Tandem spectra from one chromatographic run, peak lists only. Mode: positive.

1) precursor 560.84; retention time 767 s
- ++++, above 70% of base peak: 177.04 198.90 221.06 243.07
- +++, 30-70%: 264.96 309.17 516.22 538.00
- ++, 10-30%: 221.67 283.14 286.98 327.20 371.30 397.12 441.10 485.05 494.85 506.95 531.80 538.72
- +, below 10%: 265.61 459.09

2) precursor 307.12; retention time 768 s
- ++++, above 70% of base peak: 307.12
- ++, 10-30%: 185.04 277.01
- +, below 10%: 90.87 183.05 184.00 185.93 196.98 201.01 262.14 263.11 264.09 275.07 278.11 289.10 289.93

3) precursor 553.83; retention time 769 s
- ++++, above 70% of base peak: 258.39 302.67 346.62 531.72 535.10 536.13
- +++, 30-70%: 214.56 221.10 242.98 243.59 251.58 360.59 367.03 371.98 384.98 404.56 426.31 439.92 455.07 480.77 514.75 524.66

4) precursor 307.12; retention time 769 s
- ++++, above 70% of base peak: 307.09
- +++, 30-70%: 184.95
- ++, 10-30%: 182.97 277.12
- +, below 10%: 138.93 183.98 185.99 197.02 198.12 262.01 263.06 264.23 275.11 276.01 278.06 279.26 290.15

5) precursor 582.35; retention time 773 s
- ++++, above 70% of base peak: 221.02 243.20
- +++, 30-70%: 177.11 198.81 299.11 309.00 485.11 538.03 560.20 573.67
- ++, 10-30%: 265.28 327.20 353.31 418.11 441.04 459.19 468.49 544.16 545.68 560.94 564.36
- +, below 10%: 472.70

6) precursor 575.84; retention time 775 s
- ++++, above 70% of base peak: 221.10 280.67
- +++, 30-70%: 214.56 265.40 323.03 333.30 448.72 507.40 546.25
- ++, 10-30%: 206.10 235.02 236.74 273.71 294.62 314.31 317.31 338.44 339.35 367.12 436.89 449.66 567.28

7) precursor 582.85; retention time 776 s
- ++++, above 70% of base peak: 221.04
- +++, 30-70%: 177.12 199.03 243.03
- ++, 10-30%: 243.61 265.06 309.23 396.92 440.97 472.01 485.25 494.22 503.03 529.49 538.09 538.87 560.15 564.69 565.26
- +, below 10%: 287.28 560.72 564.12

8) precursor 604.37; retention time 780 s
- ++++, above 70% of base peak: 243.03 560.16 582.27
- +++, 30-70%: 199.09 594.93
- ++, 10-30%: 182.55 219.07 220.81 221.65 256.00 265.01 353.00 397.27 415.44 566.76 573.09 592.21
- +, below 10%: 177.10 516.47 526.83 567.98 569.17

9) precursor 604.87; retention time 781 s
- ++++, above 70% of base peak: 221.00 243.02 265.00 529.12
- +++, 30-70%: 177.08 198.92 287.37 309.01 560.84 582.09 582.61
- ++, 10-30%: 199.66 265.64 352.94 371.27 397.32 444.21 485.27 496.95 503.32 547.25 560.18

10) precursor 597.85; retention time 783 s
- ++++, above 70% of base peak: 221.02 236.37 258.65 352.71 396.76 553.81 575.73
- +++, 30-70%: 199.08 223.15 235.14 273.34 280.67 295.37 480.94 502.83
- ++, 10-30%: 177.19 190.98 272.80 309.15 383.39 397.61 531.81

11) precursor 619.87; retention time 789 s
- ++++, above 70% of base peak: 229.36 567.20
- +++, 30-70%: 258.51 273.58 317.50 323.39 483.91 531.41 590.44 597.73
- ++, 10-30%: 236.75 250.84 251.74 264.93 280.47 293.97 383.19 385.06 396.79 576.00 601.00 601.93

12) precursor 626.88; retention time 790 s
- ++++, above 70% of base peak: 198.89
- +++, 30-70%: 243.18 264.68 286.97 308.86 353.17 441.13 506.82 528.27 535.21 582.80 604.05
- ++, 10-30%: 177.27 242.06 330.34 435.09 450.29 472.64 538.38 560.42 604.81 608.84

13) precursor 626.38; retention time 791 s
- ++++, above 70% of base peak: 220.97
- +++, 30-70%: 243.08 265.16 286.93 353.08 572.91 590.48 592.54 597.97
- ++, 10-30%: 199.07 342.48 370.98 441.10 482.72 484.17 528.99 567.06 582.18 604.29 604.84 607.89 609.23

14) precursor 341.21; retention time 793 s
- ++++, above 70% of base peak: 160.98 313.22
- +++, 30-70%: 157.00 203.09 220.99 257.16 285.21 295.25 323.06
- ++, 10-30%: 105.00 133.12 163.12 179.02 197.16 211.23 213.22 223.04 239.07 253.18 267.06 277.24 312.27

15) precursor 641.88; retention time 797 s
- ++++, above 70% of base peak: 236.53 278.76 295.39 426.03 480.44 597.78 604.07 612.66
- +++, 30-70%: 214.65 242.95 302.66 353.15 367.36 371.16 402.37 439.69 553.49 566.30 580.67 606.36 623.39 624.22

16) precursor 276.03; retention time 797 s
- ++++, above 70% of base peak: 234.84
- ++, 10-30%: 253.02 258.11
- +, below 10%: 197.08 215.16 222.06 230.19 232.07 233.33 246.30 247.07 252.50 253.54 255.20 259.01 264.26 266.49

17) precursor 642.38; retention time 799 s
- ++++, above 70% of base peak: 450.04 624.31
- +++, 30-70%: 236.62 282.26 303.49 323.04 324.45 326.25 419.06 452.34 548.68 560.32 567.25 601.25 610.26 616.99 633.24 642.07
- ++, 10-30%: 265.40 415.45 572.59 625.09

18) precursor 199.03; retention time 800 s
- ++++, above 70% of base peak: 82.92 157.91 199.09
- +++, 30-70%: 68.86 80.87 96.96 106.97
- ++, 10-30%: 66.90 70.89 71.95 86.03 93.06 94.94 99.94 111.01 113.98 120.99 124.95 128.01 178.04 180.06 181.11

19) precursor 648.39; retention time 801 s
- ++++, above 70% of base peak: 327.11 648.47
- +++, 30-70%: 265.16 583.96
- ++, 10-30%: 282.58 309.22 311.28 394.93 441.25 462.05 496.23 509.45 529.04 546.19 571.13 585.39 613.55 629.82 630.45
- +, below 10%: 242.92 353.42 594.71

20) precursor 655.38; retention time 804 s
- ++++, above 70% of base peak: 343.91 448.27 626.33
- +++, 30-70%: 565.09 600.52 618.62 623.49 637.14
- ++, 10-30%: 229.63 305.29 341.44 390.19
- +, below 10%: 515.08 519.08 619.17

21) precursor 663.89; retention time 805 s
- ++++, above 70% of base peak: 608.43
- +++, 30-70%: 251.51 265.17 393.23 445.32 558.71 635.42 645.22 646.06
- ++, 10-30%: 206.50 258.41 302.62 364.12 371.28 446.37 473.46 516.30 566.24 572.20 588.55 627.98 643.12

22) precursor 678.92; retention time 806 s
- ++++, above 70% of base peak: 242.90 648.96
- +++, 30-70%: 229.76 295.55 389.73 396.25 406.27 459.34 545.56 562.95 582.56 648.41
- ++, 10-30%: 309.15 326.37 542.78 548.25 597.61 632.09 635.61 641.96 660.66 661.64

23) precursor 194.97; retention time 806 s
- ++++, above 70% of base peak: 153.88
- ++, 10-30%: 134.96 176.97
- +, below 10%: 57.94 88.81 133.01 136.09 137.98 148.97 152.99 166.00 195.07

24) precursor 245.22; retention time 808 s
- ++++, above 70% of base peak: 200.18
- ++, 10-30%: 169.04 186.96 226.99
- +, below 10%: 82.67 120.04 121.16 125.08 134.87 154.96 178.37 189.18 199.14 201.08 203.01 203.82 209.31 212.98 216.99 233.49 245.13

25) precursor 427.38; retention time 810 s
- ++++, above 70% of base peak: 268.99
- +++, 30-70%: 287.02
- ++, 10-30%: 129.13 409.19
- +, below 10%: 131.10 149.03 166.11 166.81 229.15 290.04 292.26 327.16 354.16 361.59 374.17 381.02 389.59 390.79 391.47 401.92 410.43 416.45

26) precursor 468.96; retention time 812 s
- ++++, above 70% of base peak: 457.40
- ++, 10-30%: 155.06 221.11 238.06 286.96 306.03 322.81 354.52 405.94 433.96 443.43 449.31 451.25 458.06 460.03
- +, below 10%: 221.68 271.40 317.03 324.59 329.38 440.15 448.73

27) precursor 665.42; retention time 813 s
- ++++, above 70% of base peak: 274.00 647.15
- +++, 30-70%: 309.19 344.17 346.98 453.97 612.77 635.35
- ++, 10-30%: 222.28 295.48 326.25 329.45 349.09 459.24 507.05 529.64 565.05 597.90 610.70 626.92 647.77 648.87

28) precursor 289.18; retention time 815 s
- ++++, above 70% of base peak: 229.10 233.04 271.13
- ++, 10-30%: 173.08 211.11 213.15 247.20
- +, below 10%: 145.06 149.09 155.17 159.11 169.21 171.07 177.10 187.09 189.19 196.10 199.09 215.17 220.92 247.91 253.25

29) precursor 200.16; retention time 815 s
- ++++, above 70% of base peak: 182.96
- +++, 30-70%: 159.92
- ++, 10-30%: 95.03 156.12 159.04
- +, below 10%: 68.62 82.93 110.18 111.02 113.92 124.84 127.09 138.00 145.19 154.84 156.99 165.11 169.05 173.40 180.62 184.06 189.00

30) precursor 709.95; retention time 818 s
- ++++, above 70% of base peak: 692.77
- +++, 30-70%: 207.65 221.23
- ++, 10-30%: 251.36 265.95 287.16 295.65 309.40 318.97 397.08 435.12 515.47 628.03 656.17 657.29
- +, below 10%: 273.67 284.04 414.97 652.38 710.25

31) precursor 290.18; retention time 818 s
- ++++, above 70% of base peak: 230.13 272.13
- +++, 30-70%: 212.21 234.07
- ++, 10-30%: 214.13 229.19 233.17 271.10
- +, below 10%: 137.98 154.95 160.07 172.00 173.11 176.93 186.06 187.93 206.10 211.06 248.08 249.12 254.24 272.98

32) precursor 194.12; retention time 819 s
- ++++, above 70% of base peak: 152.84
- ++, 10-30%: 134.90 151.86 194.12
- +, below 10%: 57.93 99.92 138.02 148.24 166.07 170.87 172.75 173.42 175.96 185.44

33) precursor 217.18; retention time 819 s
- ++++, above 70% of base peak: 217.08
- +++, 30-70%: 199.00
- ++, 10-30%: 138.85 175.74 196.04
- +, below 10%: 72.96 106.98 126.90 135.08 145.09 146.93 155.02 156.87 158.12 170.98 172.07 172.99 174.96 189.27 196.57 199.99 205.33

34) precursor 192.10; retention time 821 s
- ++++, above 70% of base peak: 164.04
- ++, 10-30%: 118.97 119.98 146.03 150.87 192.16
- +, below 10%: 118.05 148.02 149.85 168.96 171.06 174.08

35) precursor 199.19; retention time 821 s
- ++++, above 70% of base peak: 157.97
- +++, 30-70%: 199.13
- ++, 10-30%: 181.03
- +, below 10%: 68.94 69.99 70.95 72.00 80.92 81.96 82.99 83.94 96.08 96.95 98.02 108.08 109.88 111.09 114.05 128.17 157.25 170.91 178.19

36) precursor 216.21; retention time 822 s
- ++++, above 70% of base peak: 197.96
- +++, 30-70%: 139.05
- ++, 10-30%: 171.12 174.05 174.90 184.27 199.07 215.93
- +, below 10%: 153.09 155.94 157.13 159.87 170.02

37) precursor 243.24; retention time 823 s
- ++++, above 70% of base peak: 198.30
- +++, 30-70%: 225.16
- ++, 10-30%: 197.02 243.23
- +, below 10%: 111.09 143.18 160.20 165.07 200.16 201.13 202.11 207.27 215.17 216.07 221.93 226.09

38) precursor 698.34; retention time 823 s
- ++++, above 70% of base peak: 662.12 680.13
- +++, 30-70%: 451.91 606.32
- ++, 10-30%: 236.93 526.20 558.88 584.62 592.12 654.08 661.16
- +, below 10%: 510.00 618.36

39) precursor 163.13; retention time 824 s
- ++++, above 70% of base peak: 107.07 121.82
- +++, 30-70%: 120.90 163.06
- ++, 10-30%: 72.82 88.93 91.05 135.07 139.85 141.92 142.61 143.27
- +, below 10%: 74.97 76.95 78.92 105.01 109.07 116.87 132.43 145.01 146.13 151.30

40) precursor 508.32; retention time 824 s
- ++++, above 70% of base peak: 496.85
- ++, 10-30%: 320.53 490.25
- +, below 10%: 199.09 251.71 285.49 295.76 306.02 314.88 317.79 370.42 372.65 396.10 440.85 454.23 473.63 487.94 491.64 497.43

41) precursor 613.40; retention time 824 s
- ++++, above 70% of base peak: 220.96 471.92 516.29 595.61
- +++, 30-70%: 282.18 500.24 546.72 577.09 604.04
- ++, 10-30%: 177.04 208.03 259.20 272.71 317.28 354.46 426.70 441.36 568.79 573.26 613.37
- +, below 10%: 429.50 485.42

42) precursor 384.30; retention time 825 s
- ++++, above 70% of base peak: 320.91 367.12
- ++, 10-30%: 260.92 366.04
- +, below 10%: 296.84 325.12 337.87 339.50 343.26 344.00 348.99 374.83

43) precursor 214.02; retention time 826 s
- ++++, above 70% of base peak: 172.92
- +++, 30-70%: 87.87 158.01 167.80 196.07 197.09 214.01
- ++, 10-30%: 163.03 170.09 195.12
- +, below 10%: 86.29 121.23 130.25 140.94 154.08 155.13 157.08 159.14 172.16 179.25 186.21 193.34

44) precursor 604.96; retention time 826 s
- ++++, above 70% of base peak: 421.69 562.83 567.14
- +++, 30-70%: 375.50 415.08 423.23 533.43 559.07 586.35 599.10
- ++, 10-30%: 348.70 354.21 361.11 396.36 439.95 468.80 475.78 520.28 542.11 546.96 568.51 575.81

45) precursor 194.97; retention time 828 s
- ++++, above 70% of base peak: 153.88
- ++, 10-30%: 135.01 176.96
- +, below 10%: 57.96 88.94 133.04 148.95 152.92 174.06 195.09

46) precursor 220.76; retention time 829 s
- ++++, above 70% of base peak: 203.17 204.23 220.97
- +++, 30-70%: 161.03 177.11 178.94 192.93 200.20
- ++, 10-30%: 104.95 122.96 135.96 155.28 158.01 164.88 171.17 185.05 186.11 193.81 202.11
- +, below 10%: 159.03 178.38 205.14

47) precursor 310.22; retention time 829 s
- ++++, above 70% of base peak: 293.01
- ++, 10-30%: 228.27 252.15 266.61 269.24 291.82 292.33
- +, below 10%: 122.20 156.09 240.29 257.13 263.85 265.27 268.29 272.59 273.76 275.04 287.12 310.53

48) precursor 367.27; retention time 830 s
- ++++, above 70% of base peak: 116.90 174.94
- +++, 30-70%: 232.97 251.15 349.24 350.33
- ++, 10-30%: 291.14 304.33 309.31 321.21 325.67 331.26
- +, below 10%: 151.16 185.32 205.09 259.20 266.92 284.29 286.06 289.32 305.96 314.11

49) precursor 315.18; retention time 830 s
- ++++, above 70% of base peak: 315.27
- ++, 10-30%: 255.13 297.12
- +, below 10%: 119.10 168.99 193.04 197.12 209.06 212.94 225.32 228.95 235.24 236.77 241.02 246.23 252.33 258.06 259.22 269.25 273.89 279.13 287.30

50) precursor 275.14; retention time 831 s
- ++++, above 70% of base peak: 257.21
- ++, 10-30%: 228.96 256.68 258.07
- +, below 10%: 141.22 147.24 150.08 170.25 191.16 193.29 203.04 215.27 232.11 233.86 239.38 246.81 252.83 260.53

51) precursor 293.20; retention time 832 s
- ++++, above 70% of base peak: 100.92
- ++, 10-30%: 222.20 252.01 275.00
- +, below 10%: 156.12 158.91 162.17 164.90 191.14 198.22 221.31 223.19 224.07 232.89 237.27 247.16 264.63 272.55 283.40 284.37

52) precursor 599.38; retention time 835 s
- ++++, above 70% of base peak: 295.46
- +++, 30-70%: 251.48 581.01 582.27 590.82
- ++, 10-30%: 388.36 484.21 485.00 513.26 540.75 546.99 551.79 563.30 568.20 591.40
- +, below 10%: 229.54 254.37 265.36 435.30 505.20 509.04 580.38

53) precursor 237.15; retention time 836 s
- ++++, above 70% of base peak: 159.06
- +++, 30-70%: 177.07 181.13 219.01
- ++, 10-30%: 135.12 149.11 173.07 191.16
- +, below 10%: 108.93 119.16 120.97 131.07 133.06 136.95 153.14 161.05 163.07 195.19 201.26 236.95

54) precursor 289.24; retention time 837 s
- ++++, above 70% of base peak: 271.15
- +++, 30-70%: 243.16 247.71
- ++, 10-30%: 144.88 173.18 211.02 225.21 229.34 230.95 233.06 244.16 272.14 289.00
- +, below 10%: 149.01 156.08 159.24 199.44 202.24 220.81 226.00 252.80 253.35

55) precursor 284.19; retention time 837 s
- ++++, above 70% of base peak: 239.00 284.35
- ++, 10-30%: 179.26 220.36 221.02 225.11 266.42 274.94
- +, below 10%: 94.83 106.07 134.09 137.33 165.42 215.17 219.37 228.10 242.70 243.21 244.14 245.34 256.23 267.30

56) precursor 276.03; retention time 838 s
- ++++, above 70% of base peak: 234.90
- ++, 10-30%: 217.08 232.13 234.31 256.94 258.18
- +, below 10%: 129.20 163.22 186.96 189.01 197.18 200.10 205.31 206.88 213.22 218.22 230.01 231.11 238.02 240.45 260.94 276.23

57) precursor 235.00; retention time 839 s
- ++++, above 70% of base peak: 179.06 193.97
- +++, 30-70%: 216.99
- ++, 10-30%: 235.09
- +, below 10%: 122.89 132.01 159.14 189.23 191.59 193.13 199.43 207.33 211.92 216.19 218.00

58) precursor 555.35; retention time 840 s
- ++++, above 70% of base peak: 317.98 459.57 538.17 546.82
- +++, 30-70%: 221.21 242.86 295.39 352.23 497.14 525.29
- ++, 10-30%: 419.70 428.92 448.97 464.28 480.94 488.42 500.07 523.31 526.75
- +, below 10%: 338.36 470.87 514.79

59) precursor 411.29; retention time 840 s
- ++++, above 70% of base peak: 393.13
- +++, 30-70%: 219.05 353.09 369.13
- ++, 10-30%: 224.09 233.09 237.14 250.98 274.88 292.18 330.31 351.14 365.09 365.60 370.00
- +, below 10%: 161.07 291.11 303.17 305.25 312.96 370.73 375.05

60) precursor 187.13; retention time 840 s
- ++++, above 70% of base peak: 145.81
- +++, 30-70%: 124.81 142.88 169.09
- ++, 10-30%: 87.90 96.98 114.76 163.94
- +, below 10%: 104.91 109.01 130.15 131.04 137.16 138.09 141.09 150.99 159.17 167.07 168.55 170.06 178.06 187.05

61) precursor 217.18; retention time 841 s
- ++++, above 70% of base peak: 175.85 189.09 199.06 217.05
- +++, 30-70%: 127.13 157.15 171.95 195.98 197.12
- ++, 10-30%: 72.64 122.85 129.02 130.02 145.00 172.98 174.87 177.10 188.39 196.59 200.05 201.21 208.18

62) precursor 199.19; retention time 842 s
- ++++, above 70% of base peak: 157.88
- +++, 30-70%: 199.08
- ++, 10-30%: 181.07
- +, below 10%: 71.90 81.98 82.85 83.97 86.02 92.91 94.98 96.22 97.05 98.06 100.02 107.97 110.97 121.99 129.10 149.09 156.94 163.13 178.71

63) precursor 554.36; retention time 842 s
- ++++, above 70% of base peak: 516.70 545.78
- +++, 30-70%: 336.80 460.25 518.65 537.33 547.64
- ++, 10-30%: 413.06 458.92 459.70 478.93 488.30 501.88 524.55 536.05 536.82 546.36
- +, below 10%: 298.00 335.04 468.87 487.17 511.05

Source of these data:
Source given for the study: sea water
Instrument: TSQ Vantage (Thermo Scientific)
Setting: coastal bay, surface water
Method: reverse phase LC, TSQ Vantage SRM, ESI
Material: surface seawater
Title: MetaboLights MTBLS293 - GNPS Metabolites from surface seawater collected in Narragansett Bay
